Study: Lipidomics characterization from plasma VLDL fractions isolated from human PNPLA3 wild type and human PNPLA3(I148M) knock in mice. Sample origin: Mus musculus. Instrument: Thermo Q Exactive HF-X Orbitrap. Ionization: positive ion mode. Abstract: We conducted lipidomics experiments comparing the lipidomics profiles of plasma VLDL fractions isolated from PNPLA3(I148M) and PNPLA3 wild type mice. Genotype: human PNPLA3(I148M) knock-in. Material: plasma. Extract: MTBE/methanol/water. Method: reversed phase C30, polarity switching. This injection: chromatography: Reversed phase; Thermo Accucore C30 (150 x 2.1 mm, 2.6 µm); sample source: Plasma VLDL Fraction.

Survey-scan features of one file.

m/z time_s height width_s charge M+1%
355.934 50 2.9e5 48 - -
313.996 59 3.9e5 6 - -
272.970 59 2.5e5 5 - -
296.045 59 2.4e5 6 - -
314.779 59 1.9e5 4 - -
432.694 59 1.9e5 4 - -
430.697 59 1.9e5 4 - -
256.821 59 1.8e5 3 - -
316.776 59 1.6e5 4 - -
490.652 59 1.4e5 4 - -
413.324 59 9.9e4 7 - -
619.439 59 9.7e4 6 - -
226.951 60 4.4e5 10 - -
300.202 60 4.3e5 14 - -
355.282 60 3.8e5 15 1 21
371.277 60 3.6e5 13 1 20
305.157 60 3.5e5 6 - -
208.154 60 3.2e5 12 - -
399.308 60 2.7e5 10 - -
244.133 60 2.4e5 6 - -
341.266 60 2.3e5 14 - -
429.319 60 1.8e5 10 - -
206.894 60 1.7e5 5 - -
415.303 60 1.7e5 6 - -
487.361 60 1.6e5 14 - -
372.738 60 1.6e5 4 - -
305.137 60 1.5e5 5 - -
218.920 60 1.5e5 6 - -
457.350 60 1.4e5 6 - -
374.735 60 1.4e5 4 - -
241.083 60 1.2e5 8 - -
385.292 60 1.2e5 10 - -
208.891 60 1.2e5 4 - -
473.345 60 1.2e5 5 - -
287.127 60 1.2e5 11 - -
488.655 60 1.2e5 4 - -
531.387 60 1.1e5 13 - -
254.824 60 1.1e5 4 - -
312.782 60 1.1e5 4 - -
575.413 60 9.8e4 10 - -
443.334 61 2.9e5 7 1 32
260.115 61 2.6e5 5 - -
244.034 61 1.3e5 4 - -
289.125 61 1.2e5 4 - -
231.084 61 1.1e5 14 - -
275.110 61 1.1e5 15 - -
243.101 61 9.8e4 9 - -
245.100 62 3.0e5 8 - -
457.277 62 1.7e5 14 - -
215.079 62 1.6e5 14 - -
369.298 62 1.4e5 12 - -
203.008 62 1.1e5 5 - -
201.073 63 3.5e5 11 - -
217.086 63 2.9e5 11 - -
275.146 63 2.9e5 12 - -
215.089 63 2.7e5 11 - -
259.115 63 1.9e5 11 - -
231.120 64 3.9e5 13 - -
201.110 64 3.1e5 12 - -
245.135 64 2.3e5 13 - -
296.170 64 1.7e5 14 - -
289.162 64 1.3e5 15 - -
210.134 64 1.1e5 25 - -
257.100 65 1.7e5 10 - -
209.201 66 3.4e5 9 - -
229.105 66 2.9e5 11 - -
284.149 66 1.8e5 9 - -
259.152 66 1.8e5 10 - -
225.110 66 1.0e5 7 - -
279.120 66 1.0e5 5 - -
239.089 67 1.1e5 8 - -
283.115 67 1.1e5 7 - -
240.180 68 2.6e5 16 - -
271.115 68 2.0e5 10 - -
250.165 68 1.8e5 9 - -
329.157 68 1.5e5 12 - -
297.168 68 1.2e5 17 - -
266.147 68 1.1e5 7 - -
285.094 68 1.0e5 8 - -
216.129 68 4.7e5 10 - -
265.141 68 2.9e5 10 - -
283.152 68 2.2e5 10 - -
260.201 68 2.0e5 14 - -
222.147 68 1.8e5 10 - -
287.146 68 1.7e5 11 - -
263.125 68 1.6e5 17 - -
295.151 68 1.6e5 6 - -
299.147 68 1.4e5 10 - -
300.181 68 1.1e5 14 - -
376.319 68 1.1e5 13 - -
293.137 68 1.0e5 22 - -
369.188 68 9.7e4 11 - -
279.181 68 9.7e4 12 - -
267.157 69 2.5e5 12 - -
329.193 69 2.4e5 14 - -
301.162 69 2.3e5 9 - -
325.162 69 2.1e5 12 - -
251.125 69 2.1e5 15 - -
255.120 69 2.0e5 9 - -
311.146 69 1.8e5 9 - -
216.159 69 1.8e5 12 - -
287.183 69 1.7e5 11 - -
323.146 69 1.6e5 9 - -
224.149 69 1.6e5 15 - -
228.159 69 1.5e5 12 - -
241.105 69 1.4e5 9 - -
327.178 69 1.3e5 24 - -
207.138 69 1.3e5 12 - -
345.188 69 1.3e5 14 - -
260.149 69 1.3e5 16 - -
267.120 69 1.2e5 12 - -
227.127 69 1.1e5 12 - -
213.076 69 1.1e5 8 - -
363.285 69 1.0e5 8 - -
237.111 69 1.0e5 16 - -
331.209 70 3.9e5 9 - -
230.175 70 3.8e5 10 - -
280.175 70 3.2e5 11 - -
259.094 70 3.1e5 11 - -
318.191 70 2.8e5 9 - -
210.170 70 2.2e5 12 - -
313.162 70 2.1e5 8 - -
202.144 70 2.1e5 19 - -
269.172 70 2.0e5 20 - -
279.157 70 1.8e5 13 - -
244.154 70 1.7e5 9 - -
246.170 70 1.7e5 10 - -
293.172 70 1.6e5 16 - -
297.131 70 1.5e5 7 - -
286.201 70 1.4e5 12 - -
249.170 70 1.4e5 12 - -
220.170 70 1.4e5 12 - -
246.185 70 1.3e5 13 - -
270.191 70 1.3e5 11 - -
209.117 70 1.2e5 14 - -
296.207 70 1.2e5 16 - -
234.149 70 1.2e5 9 - -
238.178 70 1.2e5 9 - -
300.217 70 1.2e5 14 - -
415.169 70 1.2e5 10 - -
327.141 70 1.1e5 10 - -
291.157 70 1.1e5 15 - -
293.196 71 4.3e5 11 - -
252.217 71 4.0e5 10 - -
280.212 71 3.0e5 14 - -
350.181 71 2.9e5 9 - -
243.156 71 2.9e5 9 - -
309.227 71 2.9e5 9 - -
266.196 71 2.2e5 12 - -
281.173 71 2.0e5 14 - -
256.154 71 2.0e5 13 - -
326.253 71 2.0e5 10 - -
251.164 71 1.9e5 12 - -
258.170 71 1.9e5 10 - -
296.243 71 1.8e5 9 - -
268.212 71 1.7e5 11 - -
309.131 71 1.7e5 11 - -
242.175 71 1.7e5 11 - -
238.165 71 1.7e5 12 - -
238.201 71 1.6e5 9 - -
234.185 71 1.6e5 11 - -
308.206 71 1.6e5 12 - -
290.196 71 1.6e5 10 - -
339.178 71 1.5e5 19 - -
302.196 71 1.5e5 15 - -
221.175 71 1.5e5 11 - -
213.148 71 1.5e5 12 - -
249.146 71 1.4e5 9 - -
308.170 71 1.4e5 8 - -
307.151 71 1.4e5 14 - -
237.148 71 1.4e5 12 - -
263.149 71 1.3e5 11 - -
211.097 71 1.3e5 5 - -
273.132 71 1.3e5 16 - -
223.133 71 1.3e5 9 - -
325.199 71 1.2e5 21 - -
448.338 71 1.2e5 9 - -
307.188 71 1.2e5 23 - -
305.172 71 1.1e5 12 - -
373.220 71 1.1e5 11 - -
337.162 71 1.1e5 8 - -
383.168 71 1.0e5 7 - -
309.204 71 1.0e5 26 - -
224.881 71 1.0e5 13 - -
262.180 71 9.7e4 14 - -
247.154 72 4.9e5 10 - -
340.136 72 4.5e5 8 - -
236.162 72 4.1e5 10 - -
575.231 72 4.0e5 6 1 31
232.154 72 3.2e5 12 - -
285.167 72 3.0e5 14 - -
321.166 72 3.0e5 9 - -
266.173 72 3.0e5 12 - -
225.149 72 2.9e5 11 - -
309.167 72 2.5e5 14 - -
279.217 72 2.5e5 12 - -
257.172 72 2.3e5 14 - -
336.201 72 2.2e5 9 - -
227.164 72 2.1e5 11 - -
337.197 72 1.8e5 11 - -
306.290 72 1.8e5 12 - -
286.238 72 1.7e5 13 - -
368.264 72 1.7e5 10 - -
206.154 72 1.6e5 14 - -
295.188 72 1.6e5 16 - -
311.183 72 1.6e5 24 - -
265.201 72 1.5e5 11 - -
466.176 72 1.5e5 8 - -
260.186 72 1.5e5 15 - -
212.165 72 1.5e5 11 - -
239.164 72 1.3e5 13 - -
206.118 72 1.2e5 12 - -
241.143 72 1.2e5 11 - -
265.178 72 1.1e5 22 - -
282.227 72 1.0e5 10 - -
384.296 72 1.0e5 9 - -
304.175 73 1.8e5 11 - -
223.169 73 1.8e5 14 - -
338.217 73 1.7e5 12 - -
258.206 73 1.6e5 16 - -
235.190 73 1.5e5 11 - -
272.185 73 1.5e5 15 - -
263.162 73 1.5e5 12 - -
324.238 73 1.4e5 12 - -
292.175 73 1.3e5 10 - -
277.177 73 1.3e5 19 - -
211.169 73 1.2e5 16 - -
283.189 73 1.0e5 22 - -
292.212 73 1.0e5 11 - -
288.180 73 1.0e5 17 - -
229.199 74 1.8e5 13 - -
288.217 74 1.4e5 11 - -
284.186 74 1.4e5 14 - -
253.179 74 1.3e5 14 - -
318.228 74 1.0e5 17 - -
293.109 75 1.9e5 11 - -
378.212 75 1.3e5 16 - -
297.204 75 1.0e5 23 - -
359.954 76 1.7e5 9 - -
272.222 76 1.5e5 22 - -
271.227 76 1.4e5 12 - -
357.956 77 3.5e5 10 - -
241.180 77 1.7e5 14 - -
255.195 77 1.6e5 17 - -
304.212 77 1.4e5 12 - -
244.227 78 2.1e5 16 - -
211.109 78 1.1e5 8 - -
340.211 78 2.5e5 11 - -
283.167 78 2.0e5 8 - -
237.185 78 1.8e5 21 - -
398.241 78 1.1e5 11 - -
436.317 79 2.7e5 10 - -
295.153 80 3.7e5 11 - -
230.190 80 3.3e5 9 1 17
312.180 80 2.2e5 15 - -
421.317 80 1.9e5 10 - -
343.209 80 1.9e5 12 - -
310.235 80 1.5e5 11 - -
321.227 80 1.3e5 8 - -
292.190 80 1.0e5 10 - -
255.156 81 4.7e5 14 1 12
338.253 81 3.9e5 8 1 18
294.227 81 3.5e5 12 - -
242.211 81 1.8e5 14 - -
277.201 81 1.6e5 10 - -
302.233 81 1.2e5 25 - -
375.358 81 1.1e5 9 - -
267.194 81 1.1e5 25 - -
322.259 81 1.1e5 10 - -
306.031 81 9.6e4 71 - -
294.264 82 1.2e5 7 - -
256.169 82 1.0e5 6 - -
285.205 83 1.8e5 16 - -
239.141 83 1.0e5 8 - -
353.078 86 3.5e5 8 1 21
403.186 86 2.3e5 8 - -
651.221 86 1.2e5 6 - -
271.169 87 1.6e5 26 - -
388.175 87 1.0e5 7 - -
260.201 88 1.7e5 6 - -
227.201 88 1.2e5 10 - -
387.193 88 1.1e5 9 - -
303.194 88 1.1e5 14 - -
401.374 88 9.6e4 11 - -
263.200 88 2.0e5 9 - -
269.211 89 1.9e5 17 - -
298.237 89 1.7e5 8 - -
324.274 89 1.2e5 8 - -
307.248 90 1.6e5 9 - -
291.193 91 1.3e5 22 - -
251.201 91 1.1e5 22 - -
214.253 92 2.1e5 11 - -
328.151 93 1.5e5 11 1 36
293.210 93 1.0e5 35 - -
230.248 95 4.7e5 17 1 16
270.243 95 1.3e5 23 - -
258.185 95 1.2e5 7 - -
316.285 96 1.1e5 14 - -
337.235 96 1.1e5 21 - -
209.190 96 1.0e5 7 - -
258.222 97 1.1e5 7 - -
289.237 98 2.9e5 8 - -
307.226 99 1.2e5 12 - -
212.128 99 1.0e5 9 - -
329.208 100 1.4e5 10 - -
289.216 100 1.2e5 15 - -
321.241 101 1.1e5 15 - -
324.253 101 9.8e4 9 - -
291.272 104 1.0e5 343 - -
359.363 104 1.0e5 15 - -
387.191 106 2.2e5 10 - -
402.227 106 1.6e5 10 - -
403.222 106 1.1e5 7 - -
417.405 107 2.4e5 10 1 29
707.283 107 2.2e5 8 1 47
416.206 107 2.0e5 10 - -
310.180 109 2.0e5 11 - -
309.242 109 1.5e5 12 - -
232.112 111 3.5e5 8 1 22
313.143 111 1.5e5 10 - -
252.196 111 1.2e5 12 - -
426.343 111 1.1e5 11 - -
265.216 111 1.0e5 12 - -
289.154 112 1.5e5 10 - -
382.316 112 1.1e5 10 - -
312.230 113 4.4e5 10 1 23
211.110 113 2.6e5 9 - -
355.235 113 2.5e5 10 1 25
330.180 113 1.6e5 9 - -
326.269 113 1.3e5 10 - -
385.379 113 1.0e5 20 - -
291.232 114 2.7e5 15 1 23
311.209 114 2.0e5 10 - -
316.321 117 1.6e5 21 - -
378.321 118 4.3e5 8 1 21
288.253 118 4.2e5 24 1 17
302.305 118 2.3e5 85 1 25
443.421 118 1.8e5 13 - -
421.232 118 1.1e5 9 - -
301.141 120 3.5e5 9 1 23
324.217 120 2.1e5 10 - -
664.464 121 1.2e5 13 - -
300.290 122 1.1e5 13 - -
475.447 123 4.9e5 10 1 30
576.411 123 2.0e5 13 1 38
620.437 123 1.8e5 13 - -
532.385 126 2.6e5 12 1 34
457.417 126 1.3e5 7 - -
488.358 127 2.8e5 11 1 27
528.411 127 1.5e5 13 - -
273.185 127 9.7e4 12 - -
440.358 128 1.9e5 12 - -
444.332 129 2.5e5 10 1 27
484.384 130 1.9e5 10 1 27
400.306 130 1.8e5 12 - -
308.279 130 1.1e5 40 - -
501.463 132 4.1e5 14 1 31
258.279 133 1.8e5 19 - -
396.332 133 1.4e5 12 - -
355.934 135 4.0e5 214 - -
577.385 135 1.2e5 18 - -
343.368 136 1.5e5 14 - -
290.075 136 1.1e5 183 - -
483.433 136 1.0e5 14 - -
403.233 139 4.3e5 11 1 21
425.214 139 3.6e5 11 1 22
346.056 142 1.1e5 356 - -
306.272 145 9.6e4 48 - -
369.384 146 1.6e5 18 - -
329.210 149 1.6e5 10 - -
445.436 150 4.3e5 11 1 27
242.035 151 3.5e5 8 - -
228.007 151 2.1e5 4 - -
256.087 151 1.1e5 5 - -
201.008 151 1.0e5 9 - -
280.264 151 9.9e4 10 - -
429.405 152 1.5e5 12 - -
482.325 153 1.1e5 11 - -
306.263 154 1.1e5 13 - -
298.274 154 1.0e5 47 - -
311.219 155 1.1e5 11 - -
289.237 155 1.1e5 11 - -
502.374 158 9.9e4 13 - -
458.348 159 1.4e5 12 - -
293.247 161 3.5e5 12 1 24
315.229 164 2.5e5 12 - -
266.284 164 1.8e5 13 - -
275.237 164 1.4e5 11 - -
455.421 165 1.0e5 11 - -
228.232 166 3.4e5 10 1 16
291.231 167 1.1e5 9 - -
284.331 171 3.1e5 10 1 20
503.478 175 3.7e5 11 1 38
286.310 178 3.5e5 9 1 20
619.445 183 2.4e5 16 1 40
242.284 189 2.2e5 8 - -
311.256 189 1.7e5 36 - -
496.340 191 1.6e5 11 - -
312.326 192 2.9e5 9 1 21
485.468 192 1.6e5 9 1 29
